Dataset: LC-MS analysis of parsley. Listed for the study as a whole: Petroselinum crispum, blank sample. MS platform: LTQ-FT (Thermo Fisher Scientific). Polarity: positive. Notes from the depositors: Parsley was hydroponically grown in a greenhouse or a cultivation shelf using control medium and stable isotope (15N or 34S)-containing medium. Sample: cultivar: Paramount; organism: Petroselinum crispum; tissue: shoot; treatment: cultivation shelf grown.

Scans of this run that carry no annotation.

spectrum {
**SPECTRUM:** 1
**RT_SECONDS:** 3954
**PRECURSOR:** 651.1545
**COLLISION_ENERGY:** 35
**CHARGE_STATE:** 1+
Peak m/z   intensity
271.088    1000
433.228    50
475.286    39
519.128    688
565.253    52
633.320    32
}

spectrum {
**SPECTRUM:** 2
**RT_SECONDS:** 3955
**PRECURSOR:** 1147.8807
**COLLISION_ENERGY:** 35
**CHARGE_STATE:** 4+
Peak m/z   intensity
827.111    281
867.709    114
876.537    137
905.119    87
926.073    399
961.646    291
1084.608   82
1119.531   80
1334.425   1000
1369.859   377
1419.459   359
1420.698   76
1469.081   175
1525.459   118
}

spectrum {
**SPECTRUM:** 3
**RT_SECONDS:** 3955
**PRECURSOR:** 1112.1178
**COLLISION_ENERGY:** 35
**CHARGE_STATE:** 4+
Peak m/z   intensity
535.304    91
591.765    62
648.452    165
704.951    283
793.658    63
814.867    73
1012.797   397
1023.347   58
1029.363   58
1363.808   117
1408.697   311
1413.533   117
1518.403   1000
1574.954   158
}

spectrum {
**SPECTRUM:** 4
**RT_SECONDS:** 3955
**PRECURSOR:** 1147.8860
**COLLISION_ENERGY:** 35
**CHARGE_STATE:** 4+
Peak m/z   intensity
770.766    201
820.200    134
827.190    174
876.752    252
926.115    407
961.946    493
1334.747   1000
1335.487   247
1370.296   477
1371.030   106
1419.988   300
1420.698   116
1469.259   252
1525.707   99
}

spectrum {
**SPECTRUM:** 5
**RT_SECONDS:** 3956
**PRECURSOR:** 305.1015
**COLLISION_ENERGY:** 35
Peak m/z   intensity
202.991    1000
287.184    30
}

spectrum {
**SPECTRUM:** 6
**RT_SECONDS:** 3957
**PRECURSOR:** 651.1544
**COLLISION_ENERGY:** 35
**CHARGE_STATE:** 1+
Peak m/z   intensity
271.090    1000
433.212    48
519.229    613
565.068    65
}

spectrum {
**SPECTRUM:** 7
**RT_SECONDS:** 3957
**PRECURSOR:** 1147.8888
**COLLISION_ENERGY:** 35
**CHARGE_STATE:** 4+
Peak m/z   intensity
686.661    195
770.506    163
827.272    322
876.681    153
926.028    335
961.589    305
1035.588   158
1133.381   178
1334.415   1000
1369.919   375
1371.112   162
1419.500   627
1468.942   302
1525.544   307
}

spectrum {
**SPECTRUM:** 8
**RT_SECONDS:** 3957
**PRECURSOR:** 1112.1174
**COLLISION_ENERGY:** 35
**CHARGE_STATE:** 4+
Peak m/z   intensity
639.902    74
648.368    87
705.001    192
869.703    47
1012.659   254
1096.215   49
1128.721   49
1187.349   46
1195.836   52
1352.944   48
1408.835   115
1518.462   1000
1519.411   61
1574.980   76
}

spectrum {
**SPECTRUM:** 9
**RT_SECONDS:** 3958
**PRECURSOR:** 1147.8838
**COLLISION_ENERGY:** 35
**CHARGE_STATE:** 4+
Peak m/z   intensity
770.679    156
827.274    315
876.685    207
905.469    103
926.002    285
926.692    190
961.746    553
1334.683   1000
1335.577   534
1370.158   562
1370.967   445
1419.671   520
1420.548   312
1469.265   308
}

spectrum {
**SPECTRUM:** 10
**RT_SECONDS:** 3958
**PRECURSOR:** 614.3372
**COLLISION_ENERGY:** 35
Peak m/z   intensity
332.199    140
352.125    162
404.143    141
515.416    312
533.388    227
553.857    321
567.933    175
568.761    288
570.069    456
578.215    213
579.135    340
595.401    705
596.373    1000
597.470    143
}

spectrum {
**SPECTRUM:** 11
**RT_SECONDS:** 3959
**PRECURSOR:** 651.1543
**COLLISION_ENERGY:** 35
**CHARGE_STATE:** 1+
Peak m/z   intensity
271.047    1000
433.190    74
475.122    37
519.217    611
565.224    46
}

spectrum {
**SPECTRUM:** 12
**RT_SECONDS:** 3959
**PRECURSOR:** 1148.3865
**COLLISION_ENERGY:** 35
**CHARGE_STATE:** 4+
Peak m/z   intensity
699.607    266
770.507    154
827.173    335
917.138    166
926.050    276
961.601    394
1081.294   166
1085.995   146
1334.273   1000
1369.760   342
1370.402   172
1419.521   633
1468.927   274
1525.507   341
}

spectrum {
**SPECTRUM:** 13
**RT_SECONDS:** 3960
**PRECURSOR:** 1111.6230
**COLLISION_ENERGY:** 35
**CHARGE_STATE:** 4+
Peak m/z   intensity
535.434    67
591.852    115
603.889    59
648.433    210
680.295    51
696.334    56
705.028    249
1012.658   280
1050.508   50
1057.209   44
1093.640   51
1363.907   59
1408.847   112
1518.347   1000
}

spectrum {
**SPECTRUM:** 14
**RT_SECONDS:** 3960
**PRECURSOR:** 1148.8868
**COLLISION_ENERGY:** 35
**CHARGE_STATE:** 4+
Peak m/z   intensity
770.623    210
827.280    292
876.735    328
905.363    141
926.187    543
927.040    144
961.888    647
1334.629   1000
1335.418   611
1370.076   451
1370.761   516
1419.937   572
1469.694   245
1674.436   127
}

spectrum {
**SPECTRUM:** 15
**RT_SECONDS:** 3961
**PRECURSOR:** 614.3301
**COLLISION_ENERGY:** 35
Peak m/z   intensity
434.341    259
449.176    173
451.548    159
480.488    243
555.545    199
560.792    166
568.894    310
570.132    307
580.203    193
581.410    172
595.239    615
596.430    1000
597.369    440
598.317    174
}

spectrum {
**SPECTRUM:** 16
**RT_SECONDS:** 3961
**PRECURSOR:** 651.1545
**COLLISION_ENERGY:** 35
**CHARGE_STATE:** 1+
Peak m/z   intensity
271.101    1000
433.197    48
475.252    33
519.120    670
565.067    63
}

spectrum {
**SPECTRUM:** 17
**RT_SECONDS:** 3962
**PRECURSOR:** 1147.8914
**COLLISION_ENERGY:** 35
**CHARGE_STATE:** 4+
Peak m/z   intensity
713.950    196
735.053    157
761.626    231
770.266    223
783.598    160
876.659    289
926.007    247
961.631    643
1018.320   257
1334.340   1000
1335.344   153
1370.055   437
1468.944   726
1525.515   148
}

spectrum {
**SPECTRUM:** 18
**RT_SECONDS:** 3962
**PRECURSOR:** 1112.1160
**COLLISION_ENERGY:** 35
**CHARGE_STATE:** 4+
Peak m/z   intensity
582.639    45
613.053    127
648.517    154
665.005    37
691.110    73
705.010    232
1012.772   293
1093.877   102
1364.150   87
1405.984   40
1408.950   132
1518.469   1000
1575.138   37
1631.704   72
}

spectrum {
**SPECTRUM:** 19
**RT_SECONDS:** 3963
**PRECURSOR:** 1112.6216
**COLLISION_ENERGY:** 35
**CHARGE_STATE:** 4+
Peak m/z   intensity
569.497    61
648.760    152
696.134    70
704.895    222
705.575    168
737.442    88
1013.201   240
1050.780   126
1363.911   72
1364.748   60
1408.828   115
1410.078   77
1518.803   968
1519.525   1000
}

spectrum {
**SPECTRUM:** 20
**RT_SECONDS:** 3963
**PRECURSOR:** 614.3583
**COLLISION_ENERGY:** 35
Peak m/z   intensity
478.769    129
482.173    125
543.010    149
550.232    140
556.297    132
560.740    124
567.656    263
570.337    310
573.416    119
591.874    146
593.465    162
595.658    1000
596.459    644
597.431    142
}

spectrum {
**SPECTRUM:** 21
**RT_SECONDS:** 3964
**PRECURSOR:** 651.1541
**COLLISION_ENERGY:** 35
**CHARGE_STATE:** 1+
Peak m/z   intensity
271.093    1000
433.038    50
475.257    33
519.217    591
565.228    48
}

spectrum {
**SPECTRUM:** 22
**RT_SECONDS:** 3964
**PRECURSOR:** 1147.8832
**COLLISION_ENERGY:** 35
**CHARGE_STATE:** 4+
Peak m/z   intensity
827.112    182
862.415    146
876.477    99
896.916    80
905.130    116
926.152    328
952.894    88
961.468    257
1243.560   71
1334.416   1000
1369.884   191
1419.381   266
1468.889   119
1525.435   86
}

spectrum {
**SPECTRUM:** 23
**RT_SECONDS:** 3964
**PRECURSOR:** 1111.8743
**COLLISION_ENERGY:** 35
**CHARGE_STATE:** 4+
Peak m/z   intensity
442.326    37
591.887    49
640.072    34
697.073    40
704.852    113
1012.895   108
1296.128   42
1364.021   63
1409.062   54
1410.040   35
1518.812   1000
1519.600   55
1575.390   99
1631.631   36
}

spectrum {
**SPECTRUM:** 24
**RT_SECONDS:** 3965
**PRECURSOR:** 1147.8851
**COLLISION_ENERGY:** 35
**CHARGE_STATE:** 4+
Peak m/z   intensity
820.333    147
827.275    382
912.096    146
926.199    275
961.707    465
962.588    128
1334.333   438
1335.035   1000
1370.404   376
1419.443   211
1420.212   375
1469.607   501
1525.576   153
1526.443   148
}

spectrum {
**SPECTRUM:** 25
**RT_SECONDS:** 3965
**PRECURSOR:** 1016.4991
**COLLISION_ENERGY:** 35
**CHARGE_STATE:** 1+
Peak m/z   intensity
308.149    399
529.381    92
689.466    90
707.624    135
725.581    235
818.368    123
825.645    76
836.396    293
851.533    101
854.384    1000
887.399    282
941.465    200
980.430    111
998.392    471
}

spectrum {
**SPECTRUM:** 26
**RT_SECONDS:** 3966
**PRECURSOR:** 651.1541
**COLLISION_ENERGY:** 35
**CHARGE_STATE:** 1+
Peak m/z   intensity
271.049    1000
433.207    69
475.147    35
519.230    580
565.248    46
}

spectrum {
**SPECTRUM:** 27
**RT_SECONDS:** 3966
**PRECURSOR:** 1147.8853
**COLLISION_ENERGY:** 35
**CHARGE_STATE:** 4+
Peak m/z   intensity
658.579    87
770.465    140
803.922    137
840.716    78
876.486    393
912.078    137
925.927    493
961.532    379
1313.980   85
1334.428   1000
1369.946   309
1419.347   503
1468.927   178
1525.546   105
}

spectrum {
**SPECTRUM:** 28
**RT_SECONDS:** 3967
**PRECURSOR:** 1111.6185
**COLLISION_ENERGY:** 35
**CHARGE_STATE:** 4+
Peak m/z   intensity
633.859    83
648.675    361
690.888    104
696.180    268
705.073    219
1013.090   216
1050.176   86
1050.788   92
1364.125   318
1380.656   104
1408.833   135
1409.978   107
1518.471   957
1519.209   1000
}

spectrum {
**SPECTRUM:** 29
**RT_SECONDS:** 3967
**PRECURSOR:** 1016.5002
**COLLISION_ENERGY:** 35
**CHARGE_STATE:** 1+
Peak m/z   intensity
308.051    405
461.532    128
470.159    44
529.494    50
707.413    118
725.447    326
779.569    47
818.342    69
836.432    343
854.495    1000
887.557    259
941.432    49
980.832    53
998.304    496
}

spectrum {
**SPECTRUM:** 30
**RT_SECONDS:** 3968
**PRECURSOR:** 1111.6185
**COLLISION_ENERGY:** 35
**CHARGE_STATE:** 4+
Peak m/z   intensity
551.316    257
827.668    310
885.651    693
983.479    451
1020.824   788
1049.581   299
1055.960   618
1064.978   406
1075.449   311
1080.702   268
1093.500   1000
1094.207   593
1187.844   291
1363.363   350
}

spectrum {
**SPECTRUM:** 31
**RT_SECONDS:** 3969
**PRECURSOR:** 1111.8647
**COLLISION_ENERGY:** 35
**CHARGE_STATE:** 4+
Peak m/z   intensity
527.055    58
591.944    105
648.478    249
696.173    83
704.850    443
809.918    97
859.542    189
1012.704   262
1035.516   60
1069.830   70
1363.886   225
1408.919   116
1518.425   1000
1519.244   195
}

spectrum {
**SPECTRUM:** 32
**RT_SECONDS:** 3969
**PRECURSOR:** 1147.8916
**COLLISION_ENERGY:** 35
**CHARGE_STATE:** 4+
Peak m/z   intensity
876.469    331
925.975    233
929.902    154
961.539    676
1091.981   256
1103.562   169
1297.821   159
1334.342   772
1357.714   283
1369.863   731
1419.326   1000
1439.547   230
1469.114   460
1525.450   413
}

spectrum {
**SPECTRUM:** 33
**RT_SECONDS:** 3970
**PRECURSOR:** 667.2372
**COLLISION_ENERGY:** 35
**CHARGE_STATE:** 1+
Peak m/z   intensity
287.268    216
340.968    274
395.161    179
424.042    196
505.232    994
523.543    410
533.200    210
535.019    340
545.441    275
569.426    181
609.582    270
619.418    313
648.479    665
649.344    1000
}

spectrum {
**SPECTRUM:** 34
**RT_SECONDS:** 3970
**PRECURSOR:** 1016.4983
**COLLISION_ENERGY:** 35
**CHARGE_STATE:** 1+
Peak m/z   intensity
308.224    481
461.423    100
529.567    103
707.516    209
725.324    142
818.357    106
836.425    370
851.416    88
854.411    1000
887.480    232
941.496    109
980.614    128
997.953    145
998.657    369
}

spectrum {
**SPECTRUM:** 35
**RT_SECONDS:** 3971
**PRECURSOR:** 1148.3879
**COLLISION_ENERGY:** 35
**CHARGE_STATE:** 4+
Peak m/z   intensity
770.521    332
826.967    378
869.676    168
876.452    375
904.922    229
925.812    240
938.233    186
961.522    308
1334.400   1000
1369.913   510
1419.326   593
1469.120   182
1525.534   159
1528.214   112
}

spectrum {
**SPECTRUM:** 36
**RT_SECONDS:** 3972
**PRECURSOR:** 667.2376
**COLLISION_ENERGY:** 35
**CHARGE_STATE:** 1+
Peak m/z   intensity
287.137    322
358.019    131
464.189    133
482.385    166
505.214    153
535.057    256
549.237    106
594.027    110
596.354    346
623.497    121
630.750    260
637.175    216
648.364    1000
649.457    435
}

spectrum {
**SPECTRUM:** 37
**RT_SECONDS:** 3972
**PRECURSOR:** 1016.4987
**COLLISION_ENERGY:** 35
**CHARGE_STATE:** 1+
Peak m/z   intensity
308.118    494
461.466    235
529.498    106
689.592    158
725.231    154
768.568    67
836.583    561
854.375    1000
869.461    132
887.421    246
941.318    101
980.485    94
997.901    114
998.545    372
}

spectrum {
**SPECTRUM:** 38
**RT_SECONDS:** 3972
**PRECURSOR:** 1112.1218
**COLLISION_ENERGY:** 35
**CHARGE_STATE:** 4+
Peak m/z   intensity
441.365    38
577.654    44
648.392    116
704.824    382
859.630    75
981.302    52
1012.749   171
1164.798   38
1187.703   38
1363.928   188
1408.835   83
1518.411   1000
1519.970   58
1575.001   89
}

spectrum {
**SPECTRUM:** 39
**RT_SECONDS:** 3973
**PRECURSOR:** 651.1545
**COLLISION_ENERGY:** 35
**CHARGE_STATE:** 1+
Peak m/z   intensity
271.074    1000
433.219    42
519.185    616
565.125    54
633.406    36
}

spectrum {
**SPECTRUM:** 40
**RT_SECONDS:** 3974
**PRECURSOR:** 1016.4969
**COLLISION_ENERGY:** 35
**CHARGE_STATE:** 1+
Peak m/z   intensity
308.209    573
461.439    66
529.481    99
707.440    178
725.448    252
818.429    137
836.440    360
854.545    1000
869.457    63
887.445    171
941.604    71
980.442    96
997.964    87
998.652    329
}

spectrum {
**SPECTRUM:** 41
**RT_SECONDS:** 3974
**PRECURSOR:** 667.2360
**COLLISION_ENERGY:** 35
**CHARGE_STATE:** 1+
Peak m/z   intensity
287.263    137
312.373    144
323.251    209
324.785    137
435.259    122
483.164    187
491.511    123
493.222    124
504.699    190
612.759    131
631.379    181
634.195    158
648.727    1000
649.594    437
}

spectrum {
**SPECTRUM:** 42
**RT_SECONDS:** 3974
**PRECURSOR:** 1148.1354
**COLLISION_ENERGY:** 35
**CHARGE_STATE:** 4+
Peak m/z   intensity
649.464    53
770.714    166
827.269    143
876.562    217
925.964    121
926.565    92
961.530    270
962.197    136
1334.635   1000
1370.151   418
1419.705   376
1469.188   234
1525.765   185
1582.064   89
}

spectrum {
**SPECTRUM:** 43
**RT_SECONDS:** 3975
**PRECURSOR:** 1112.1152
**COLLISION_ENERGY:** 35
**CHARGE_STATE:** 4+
Peak m/z   intensity
547.523    150
648.423    245
696.104    55
705.095    203
806.434    53
885.687    59
1012.782   109
1050.335   95
1363.891   123
1408.870   75
1518.464   1000
1523.701   49
1550.526   46
1576.232   73
}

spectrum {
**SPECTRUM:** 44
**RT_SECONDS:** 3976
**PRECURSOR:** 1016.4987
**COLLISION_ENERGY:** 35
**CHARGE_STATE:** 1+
Peak m/z   intensity
308.060    464
461.549    116
529.529    104
689.666    98
707.494    133
725.242    257
779.445    54
818.424    46
836.565    411
854.406    1000
887.294    223
941.462    71
980.707    77
998.292    425
}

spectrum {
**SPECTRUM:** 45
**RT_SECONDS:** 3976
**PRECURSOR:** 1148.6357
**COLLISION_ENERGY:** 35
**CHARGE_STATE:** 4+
Peak m/z   intensity
770.570    69
819.956    132
827.338    150
876.763    242
912.424    88
925.981    301
961.436    336
962.082    267
1334.640   1000
1370.264   496
1419.446   244
1420.071   237
1469.612   133
1525.694   114
}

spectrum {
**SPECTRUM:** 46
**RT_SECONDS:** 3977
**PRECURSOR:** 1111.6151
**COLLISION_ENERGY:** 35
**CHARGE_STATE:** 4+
Peak m/z   intensity
583.383    35
591.845    49
648.633    129
705.036    257
801.072    42
1012.693   181
1064.673   46
1188.392   39
1363.611   35
1364.311   79
1409.781   36
1518.787   1000
1519.551   71
1575.115   61
}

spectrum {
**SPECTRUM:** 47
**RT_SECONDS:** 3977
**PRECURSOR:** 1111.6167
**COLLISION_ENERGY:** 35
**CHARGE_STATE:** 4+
Peak m/z   intensity
696.318    339
757.657    418
817.812    216
869.147    341
923.681    141
943.483    103
946.832    421
982.529    938
1073.086   267
1075.729   408
1082.283   387
1084.539   206
1093.749   1000
1403.014   449
}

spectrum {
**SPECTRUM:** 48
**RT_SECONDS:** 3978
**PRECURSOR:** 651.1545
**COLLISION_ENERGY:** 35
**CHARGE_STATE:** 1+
Peak m/z   intensity
271.113    1000
433.200    57
475.243    51
519.231    616
565.263    81
}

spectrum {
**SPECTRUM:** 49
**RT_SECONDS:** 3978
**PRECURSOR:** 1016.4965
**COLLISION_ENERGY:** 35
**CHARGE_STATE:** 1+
Peak m/z   intensity
307.287    70
308.193    390
461.512    80
511.466    47
529.490    102
707.536    142
725.368    180
818.473    133
836.510    413
854.397    1000
887.380    261
941.612    159
980.363    145
998.322    355
}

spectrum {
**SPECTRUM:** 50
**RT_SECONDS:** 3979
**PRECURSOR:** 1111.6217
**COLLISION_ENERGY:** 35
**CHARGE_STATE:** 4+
Peak m/z   intensity
640.033    56
648.405    82
695.898    90
697.981    101
704.937    209
737.148    77
859.492    88
1012.783   205
1069.591   118
1093.621   111
1144.023   135
1363.892   328
1408.839   147
1518.395   1000
}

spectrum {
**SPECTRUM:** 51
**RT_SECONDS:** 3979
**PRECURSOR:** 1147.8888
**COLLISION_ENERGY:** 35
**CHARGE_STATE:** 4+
Peak m/z   intensity
770.441    136
827.098    158
876.527    202
926.148    328
952.769    124
961.576    427
1334.598   1000
1335.520   109
1369.800   222
1370.431   296
1419.750   575
1469.127   229
1525.691   125
1610.323   82
}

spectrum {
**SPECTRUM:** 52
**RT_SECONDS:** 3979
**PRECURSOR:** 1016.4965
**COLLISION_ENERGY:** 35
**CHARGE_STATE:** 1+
Peak m/z   intensity
308.114    458
461.424    86
725.445    144
836.546    249
837.460    161
851.466    83
854.381    1000
855.479    278
887.316    228
941.525    112
980.516    130
981.398    90
998.459    366
999.594    179
}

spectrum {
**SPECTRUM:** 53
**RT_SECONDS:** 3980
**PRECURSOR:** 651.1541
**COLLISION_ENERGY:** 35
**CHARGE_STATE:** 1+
Peak m/z   intensity
271.071    1000
433.069    53
475.187    33
519.165    624
565.163    47
}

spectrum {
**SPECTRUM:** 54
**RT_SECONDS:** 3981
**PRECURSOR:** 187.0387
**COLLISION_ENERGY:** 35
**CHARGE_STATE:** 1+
Peak m/z   intensity
115.078    286
130.972    129
143.064    1000
159.064    172
}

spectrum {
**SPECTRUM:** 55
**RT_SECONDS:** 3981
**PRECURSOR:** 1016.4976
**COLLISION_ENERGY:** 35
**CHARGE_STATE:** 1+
Peak m/z   intensity
308.161    422
358.186    75
689.510    89
707.397    125
725.433    259
818.460    73
836.522    237
854.489    1000
869.485    111
887.539    171
941.714    80
980.418    202
997.854    77
998.535    473
}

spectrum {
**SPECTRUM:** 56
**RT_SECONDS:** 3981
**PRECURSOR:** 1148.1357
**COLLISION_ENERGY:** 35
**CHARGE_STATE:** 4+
Peak m/z   intensity
704.979    82
761.438    200
820.024    95
827.073    203
868.000    93
876.831    90
925.949    132
961.443    390
1334.605   1000
1369.894   506
1419.485   524
1460.264   89
1468.816   230
1525.498   392
}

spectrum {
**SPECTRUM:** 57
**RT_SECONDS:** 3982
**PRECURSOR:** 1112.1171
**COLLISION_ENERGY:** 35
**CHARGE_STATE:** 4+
Peak m/z   intensity
583.150    68
613.038    101
648.434    239
689.737    77
704.896    250
845.446    91
870.570    76
1012.670   221
1295.641   83
1363.951   407
1408.638   94
1518.339   1000
1519.102   109
1575.399   82
}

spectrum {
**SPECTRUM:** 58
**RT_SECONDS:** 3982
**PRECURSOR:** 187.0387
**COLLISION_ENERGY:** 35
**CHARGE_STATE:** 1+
Peak m/z   intensity
115.028    288
131.050    132
142.960    1000
159.000    186
}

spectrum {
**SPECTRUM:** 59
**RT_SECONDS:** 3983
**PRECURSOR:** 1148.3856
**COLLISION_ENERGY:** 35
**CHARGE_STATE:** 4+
Peak m/z   intensity
770.467    235
806.147    207
826.887    184
867.672    255
876.601    341
905.098    141
926.006    210
961.575    379
995.757    151
1334.358   1000
1369.826   522
1419.374   544
1468.736   190
1582.300   179
}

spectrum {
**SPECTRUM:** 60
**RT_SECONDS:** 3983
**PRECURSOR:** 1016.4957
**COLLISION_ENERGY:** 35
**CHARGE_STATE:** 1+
Peak m/z   intensity
307.324    73
308.173    412
529.288    67
689.472    111
707.493    165
725.270    248
818.558    102
836.432    284
854.366    1000
869.503    101
887.525    139
941.396    72
980.372    178
998.334    468
}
